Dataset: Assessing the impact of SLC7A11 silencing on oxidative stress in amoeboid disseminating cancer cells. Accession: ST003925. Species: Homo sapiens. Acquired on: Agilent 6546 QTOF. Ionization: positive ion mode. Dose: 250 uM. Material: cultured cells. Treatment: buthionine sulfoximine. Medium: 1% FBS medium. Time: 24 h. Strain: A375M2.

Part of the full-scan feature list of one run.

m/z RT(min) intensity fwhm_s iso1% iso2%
371.195 10.56 1.2e4 5 - -
520.793 10.56 1.2e4 7 69 -
426.214 10.56 7.8e3 4 - -
318.226 10.56 7.7e3 7 - -
632.791 10.57 5.9e3 6 - -
512.780 10.57 5.2e3 11 - -
215.921 10.57 4.5e3 26 - -
786.768 10.57 4.3e3 53 - -
1141.710 10.59 6.1e3 18 - -
531.256 10.59 5.9e3 8 - -
1074.071 10.59 5.0e3 15 - -
999.121 10.59 4.7e3 5 - -
1141.781 10.59 4.6e3 8 - -
1141.852 10.59 4.6e3 13 - -
676.749 10.59 4.2e3 24 - -
207.923 10.59 4.1e3 26 - -
351.198 10.61 6.2e3 4 - -
1065.465 10.61 5.9e3 8 - -
1141.501 10.61 5.8e3 17 - -
1065.537 10.61 5.6e3 11 - -
318.141 10.61 5.1e3 8 - -
282.903 10.61 5.0e3 103 - -
570.822 10.61 4.5e3 6 73 -
1065.796 10.61 4.4e3 14 - -
717.363 10.62 1.5e4 5 - -
298.869 10.62 1.5e4 130 - -
242.032 10.62 1.1e4 7 - -
566.843 10.62 9.6e3 71 - -
1065.599 10.62 6.7e3 9 - -
603.338 10.62 6.4e3 5 - -
418.868 10.62 6.0e3 8 - -
410.817 10.62 5.7e3 74 - -
1065.662 10.62 5.2e3 9 - -
654.773 10.62 4.8e3 11 - -
266.926 10.62 4.7e3 65 - -
999.191 10.62 4.7e3 14 - -
534.291 10.62 4.3e3 12 - -
999.064 10.62 4.2e3 12 - -
780.455 10.64 2.2e4 5 40 -
158.080 10.64 2.0e4 7 - -
